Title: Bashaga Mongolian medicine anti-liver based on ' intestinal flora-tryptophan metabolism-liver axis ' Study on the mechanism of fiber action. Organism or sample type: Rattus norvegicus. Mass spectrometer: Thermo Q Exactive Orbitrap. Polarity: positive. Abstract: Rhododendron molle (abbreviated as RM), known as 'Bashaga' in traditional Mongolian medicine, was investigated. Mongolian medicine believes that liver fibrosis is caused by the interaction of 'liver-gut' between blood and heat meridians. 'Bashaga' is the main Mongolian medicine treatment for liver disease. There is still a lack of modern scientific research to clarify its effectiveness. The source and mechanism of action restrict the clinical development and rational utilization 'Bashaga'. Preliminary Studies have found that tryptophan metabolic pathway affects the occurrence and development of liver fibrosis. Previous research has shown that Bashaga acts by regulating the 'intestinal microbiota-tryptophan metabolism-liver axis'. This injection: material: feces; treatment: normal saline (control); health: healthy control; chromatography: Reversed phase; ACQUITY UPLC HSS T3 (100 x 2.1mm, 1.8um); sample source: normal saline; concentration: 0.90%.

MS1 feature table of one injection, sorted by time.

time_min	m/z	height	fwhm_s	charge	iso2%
5.69	415.2847	1.3e5	22	-	-
5.69	379.2463	1.1e5	22	-	-
5.69	412.2542	1.1e5	13	-	-
5.73	261.2215	2.0e6	9	-	-
5.73	572.3645	1.5e6	13	1	-
5.73	582.3430	1.3e6	6	-	-
5.73	382.2438	1.3e6	11	1	-
5.73	403.2960	1.1e6	11	1	-
5.73	263.2371	9.3e5	11	-	-
5.73	281.2478	7.0e5	11	-	-
5.73	243.2110	5.8e5	11	-	-
5.73	179.1433	3.5e5	13	-	-
5.73	307.2635	3.5e5	15	-	-
5.73	577.3190	3.3e5	15	-	-
5.73	437.3053	3.2e5	20	-	-
5.73	387.1993	3.1e5	13	-	-
5.73	123.1172	3.0e5	11	-	-
5.73	456.3192	2.9e5	15	-	-
5.73	555.3377	2.5e5	9	-	-
5.73	151.1120	2.3e5	19	-	-
5.73	165.1277	2.2e5	11	-	-
5.73	245.2262	2.2e5	9	-	-
5.73	485.3258	2.0e5	32	-	-
5.73	251.2006	2.0e5	11	-	-
5.73	329.2478	1.6e5	11	-	-
5.73	183.1383	1.6e5	9	-	-
5.73	137.0963	1.4e5	15	-	-
5.73	203.1433	1.2e5	19	-	-
5.73	239.1644	1.1e5	26	-	-
5.76	299.2583	1.3e6	13	1	-
5.76	385.2378	5.0e5	11	-	-
5.76	540.2656	4.7e5	9	-	-
5.76	284.2949	3.2e5	15	-	-
5.76	272.2951	2.9e5	19	-	-
5.76	387.2896	2.2e5	17	-	-
5.76	331.2677	1.8e5	13	-	-
5.76	163.1120	1.3e5	43	-	-
5.80	467.2775	1.1e6	17	1	-
5.80	367.2999	8.6e5	7	-	-
5.80	489.2313	8.4e5	7	-	-
5.80	369.2617	7.8e5	17	1	-
5.80	449.2667	7.2e5	19	1	-
5.80	314.3056	5.5e5	9	-	-
5.80	406.3431	5.5e5	9	-	-
5.80	397.3114	4.0e5	26	1	-
5.80	507.2702	2.4e5	19	-	-
5.80	293.2477	2.2e5	19	-	-
5.80	528.2657	1.7e5	11	-	-
5.80	545.3237	1.5e5	24	-	-
5.80	647.3243	1.3e5	17	-	-
5.84	441.3731	2.0e6	9	1	-
5.84	330.3005	1.2e6	11	-	-
5.84	407.3313	1.2e6	11	1	-
5.84	441.3373	1.2e6	13	1	-
5.84	423.3624	1.1e6	11	-	-
5.84	415.3212	9.3e5	15	1	-
5.84	189.1641	8.7e5	11	-	-
5.84	313.2738	7.3e5	22	1	-
5.84	311.6985	5.5e5	9	-	-
5.84	293.1749	5.0e5	11	-	-
5.84	642.3696	4.2e5	22	1	-
5.84	203.1797	3.5e5	11	-	-
5.84	207.1747	3.1e5	13	-	-
5.84	261.1852	2.5e5	11	-	-
5.84	215.1796	2.4e5	19	-	-
5.84	191.1796	2.1e5	11	-	-
5.84	424.3292	2.1e5	17	-	-
5.84	231.1747	2.0e5	9	-	-
5.84	187.1485	2.0e5	24	-	-
5.84	265.1802	2.0e5	17	-	-
5.84	233.1901	1.9e5	9	-	-
5.84	130.1640	1.6e5	63	-	-
5.84	559.2362	1.5e5	13	-	-
5.84	161.0963	1.4e5	15	-	-
5.84	533.3819	1.2e5	28	-	-
5.87	339.2685	1.7e6	13	1	-
5.87	333.1674	1.3e6	9	-	-
5.87	716.3699	1.1e6	13	1	-
5.87	421.3086	9.7e5	15	1	-
5.87	237.1124	8.1e5	9	-	-
5.87	466.3356	7.9e5	6	-	-
5.87	483.3450	7.8e5	9	-	-
5.87	177.1641	7.4e5	9	-	-
5.87	255.1229	7.2e5	9	-	-
5.87	410.2177	6.6e5	9	-	-
5.87	209.1175	6.3e5	13	-	-
5.87	485.2888	5.8e5	24	1	-
5.87	554.2812	4.9e5	15	1	-
5.87	411.3263	4.8e5	15	-	-
5.87	245.1539	4.5e5	6	-	-
5.87	249.1851	4.1e5	11	-	-
5.87	373.2587	4.1e5	6	-	-
5.87	147.1170	4.0e5	17	-	-
5.87	721.3257	4.0e5	13	1	-
5.87	395.3315	3.5e5	11	-	-
5.87	377.3206	3.4e5	6	-	-
5.87	429.3369	3.3e5	24	-	-
5.87	193.1591	2.9e5	15	-	-
5.87	239.1434	2.7e5	11	-	-
5.87	112.5201	2.6e5	32	-	-
